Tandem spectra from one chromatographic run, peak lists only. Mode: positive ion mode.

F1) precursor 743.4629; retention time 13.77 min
large: 743.4669	149.0004. medium: 741.6365	741.3851	739.6261	681.5789	673.6281	617.4489	595.4770	465.2460	448.2854	419.1947	354.1811	348.7557	327.1870	295.1476	293.1482	251.1213	250.2509	237.1091	209.0767	93.0708.

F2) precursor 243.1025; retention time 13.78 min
large: 243.1033	189.0562. medium: 201.0607	188.0745	187.0345	175.0366	159.0445	144.0565	131.0492. small: 229.0907	220.8637	218.0348	209.1423	204.0889	203.0779	151.0977	149.9839	133.9759	116.0610	107.9694	94.0794	77.0413.

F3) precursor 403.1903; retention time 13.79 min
large: 401.2972	401.2128	401.1769	361.2315	335.1223	334.1178	323.6659	197.0851	137.0550	80.9508. medium: 341.1574	327.1152	320.1129	295.1378	293.1342	293.0844	290.0119	259.1566	253.1031	247.0929	135.0793	93.0325.

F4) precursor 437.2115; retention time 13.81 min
large: 435.2940	435.2345	435.1920	376.2877	363.1769	319.0490	311.1407	276.1293	268.1028	267.1221	251.1317	237.1127	233.1163	224.0978	223.0911	187.0125	179.0644	163.0757	125.0212	123.0443	122.0359	105.0722.

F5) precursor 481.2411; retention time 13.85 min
large: 481.2371	479.2593	479.2155	313.1108	269.0792	267.1153	263.0920	252.0739	251.1281	251.0678	237.1142	235.0943	181.0900	111.0434. medium: 479.3741	440.8402	396.1659	271.1233	230.1251	220.2082	123.0447	121.0614.

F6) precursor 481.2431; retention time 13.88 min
large: 481.2384	479.2767	479.2275	406.1844	335.1916	309.1652	295.1602	269.1343	251.0620	236.1395	221.1484	211.0994	210.0932	209.0868	179.0694. medium: 225.0851	219.1000	207.1413	193.0854	163.0742	137.0588	124.0470.

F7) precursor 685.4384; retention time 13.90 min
large: 685.4293. medium: 683.4642	683.3601	683.3221	637.2871	614.4916	599.5356	559.4710	549.5086	481.3767	463.3719	353.1619	339.1792	331.2633	320.2200	311.1717	300.1662	296.1344	237.1126	183.0616	182.0942	81.0704.

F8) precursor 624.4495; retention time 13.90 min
large: 624.4491	622.3039	622.0320	621.3070	123.0439. medium: 622.7479	622.6471	622.5045	621.5864	562.2985	505.2245	457.0746	448.1757	437.1917	379.1791	377.2276	367.2127	251.1262	237.1012	223.1417	219.1325	193.0803.

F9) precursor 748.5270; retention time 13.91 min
large: 748.5332	745.4719	295.1589. medium: 746.5629	745.8477	745.3976	745.1111	691.2340	468.2540	439.2146	391.2394	385.1866	339.1516	335.1897	291.1942	249.1447	191.1048	170.9763	163.1487	149.0024	121.0629	111.1117.

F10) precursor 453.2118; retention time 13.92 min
large: 453.2131	451.2709	451.2318	235.1342	191.1062. medium: 451.3055	450.3099	412.4053	351.1761	267.1184	255.1199	245.0646	238.1242	235.0960	219.2104	192.0753	187.0386	181.0879	136.0480	123.0420	111.1190	95.0807.

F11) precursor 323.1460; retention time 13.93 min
large: 323.1455	281.0783. medium: 321.1315	282.0834	137.0595. small: 321.2072	299.0853	297.1266	285.1122	261.8994	255.0722	243.8849	241.0313	239.0718	238.0699	237.1088	227.0699	189.0495	179.0724	163.1452	129.0953	117.0539.

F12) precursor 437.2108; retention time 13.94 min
large: 437.2136	435.2242	265.1454	197.0819	179.0721	121.0596. medium: 435.2874	375.1788	332.1855	323.1444	307.1947	267.1192	253.1011	251.0954	237.1092	222.1039	207.0996	156.0698	153.0926	140.0763	125.0956	90.9756.

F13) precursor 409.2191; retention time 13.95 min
large: 407.3658	407.2809	407.2343	407.2127	355.2315	349.1949	347.1813	291.1511	291.1171	251.1216	239.0859	237.1139	233.1260	199.0201	195.0964	163.0523	147.0784	147.0617	139.0633	125.0207	123.0402	101.0589.

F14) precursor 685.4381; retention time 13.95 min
large: 685.4388. medium: 683.6418	683.4663	682.5569	682.4659	558.5086	353.1461	329.1611	265.1425	225.1072	186.1239	167.0373	97.0655. small: 682.8071	682.1348	616.5724	377.2248	366.1986	338.2727	337.1219	332.2649	136.0625.

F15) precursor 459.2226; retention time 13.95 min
large: 459.2238	457.2379	457.1949	399.2478	253.1082	194.0824	137.0560	123.0413. medium: 457.3391	421.0917	353.1934	345.1548	311.1462	309.1920	233.1191	211.0918	207.0833	198.0736	197.0760	153.0883	151.0306	97.9891.

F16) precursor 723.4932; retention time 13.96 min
large: 723.4854	721.4894	685.4368	597.4821	595.4692	148.9965. medium: 720.5436	720.4834	599.4954	576.5098	576.3853	575.4938	530.5153	421.2501	411.1866	407.1671	381.2625	349.2782	209.1178	209.0828	163.0671	123.0325.

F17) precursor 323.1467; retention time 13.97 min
large: 323.1465. medium: 321.1266	281.0807. small: 321.1662	313.3267	311.1289	297.1141	282.1382	282.0812	277.1374	271.0930	266.1175	242.0874	235.1348	233.1569	210.0698	209.0807	207.1388	191.0694	163.1503	137.0552	123.0421.

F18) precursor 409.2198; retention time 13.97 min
large: 409.2196	407.2046. medium: 407.2545	407.1469	291.1573	282.1399	268.1119	253.1120	237.1122	223.0925	207.1008	192.1135	165.0907	151.0389	137.0583	121.0384	81.0285. small: 369.1367	305.1442	283.1180	191.1132	137.1020.

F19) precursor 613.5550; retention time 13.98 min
large: 613.5539	611.3040. medium: 611.4158	610.9666	610.4399	566.3385	554.2649	367.1814	351.1632	326.1838	311.1449	303.0943	265.0966	253.1094	237.1193	209.1176	197.0800	193.0859	181.0875	179.0651	123.0407	95.0846.

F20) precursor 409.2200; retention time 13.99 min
large: 409.2230	407.2547. medium: 407.2012	335.2328	289.1902	237.1070	235.1333	179.1064	123.0428. small: 366.2378	348.2167	271.8604	269.0748	233.1152	217.1206	193.0851	180.0636	179.0638	177.1264	177.0826	137.0989	137.0569.

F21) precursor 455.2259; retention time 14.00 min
large: 455.2227	453.2089	137.0579. medium: 453.3241	453.2751	453.1751	452.2617	411.0942	369.1897	325.1593	309.1360	297.1342	283.1421	267.1188	251.1343	235.1290	211.0955	197.0821	183.0637	165.0506	163.0745	123.0409.

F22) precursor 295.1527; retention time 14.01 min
large: 295.1514	237.1092. medium: 293.1665	293.1281	277.1923	251.9979	235.1261	235.0934	228.0460	203.0995	195.1004	181.0881	179.0654	177.0917	123.0406	118.9604. small: 271.0893	247.1599	234.1163	220.0970	197.0527	153.0879.

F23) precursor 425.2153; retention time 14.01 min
large: 425.2107	423.2010	295.1517	237.1093	223.0959	180.0723	123.0399. medium: 295.1185	253.1003	249.1125	239.1068	235.0989	221.1119	221.0848	209.0785	181.0815	153.0530	136.0490	135.0764	122.0379	113.0671	90.9763.

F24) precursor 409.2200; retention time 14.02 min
large: 409.2227	407.2375	407.1897	195.1014	177.0902. medium: 392.2446	382.1109	351.2172	347.2251	333.1706	305.1378	295.1555	295.1249	283.1169	277.1427	267.1176	239.1229	235.0646	179.0663	165.0866	149.0241	137.0572.

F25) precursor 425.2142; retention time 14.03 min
large: 425.2190	423.2335	423.1703	237.1100. medium: 357.0872	349.1599	311.1634	295.1475	205.0816	197.0829	195.1047	193.0815	183.0627	181.0875	179.0678	123.0433. small: 388.0068	321.1633	293.1358	258.9773	205.1260	165.0926.

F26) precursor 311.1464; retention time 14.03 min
large: 311.1453	309.1676	309.1289. medium: 257.0858	237.1131	235.0994	195.1810	195.0958	193.1640	193.0832	181.0876	163.0688	150.0999	137.0592	123.0412	120.0825. small: 309.2447	282.0637	244.1313	225.0164	196.0748	179.0670.

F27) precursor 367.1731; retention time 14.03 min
large: 367.1702	237.1086. medium: 365.1961	365.1504	242.9409	233.1133	181.0859	165.0554	137.0570	123.0414	121.0632. small: 365.2348	309.1323	308.1570	233.0780	223.0861	208.1070	193.0863	192.8458	180.0700	138.0533	107.0505.

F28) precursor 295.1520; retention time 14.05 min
large: 237.1127	235.1244. medium: 293.1344	265.1018	238.0933	237.0210	235.0949	235.0323	226.9516	225.0705	221.1523	221.1189	214.0575	196.1063	195.0933	181.0828	180.1002	177.0905	160.0061	125.0719	123.0424	122.0720.

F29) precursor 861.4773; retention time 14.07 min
large: 861.4773. medium: 605.2365	583.2534. small: 783.7391	606.2419	585.2584	584.2516	452.1683	414.1757	401.2043	379.2629	345.0228	329.0251	324.0477	323.1941	306.1040	301.2136	270.9834	223.1014	210.9656	198.9623	183.0607.

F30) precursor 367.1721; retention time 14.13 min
large: 367.1730	365.1561. medium: 365.1938	365.1229	321.1385	307.1670	305.0810	237.1560	237.1095	233.1162	219.1038	207.0992	193.0803	177.0909	175.1495	165.0580	138.0679	137.0541	124.0480	123.0422	83.0871. small: 181.0430.

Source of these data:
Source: Citrus sinensis
Acquired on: maXis 4G
Preparation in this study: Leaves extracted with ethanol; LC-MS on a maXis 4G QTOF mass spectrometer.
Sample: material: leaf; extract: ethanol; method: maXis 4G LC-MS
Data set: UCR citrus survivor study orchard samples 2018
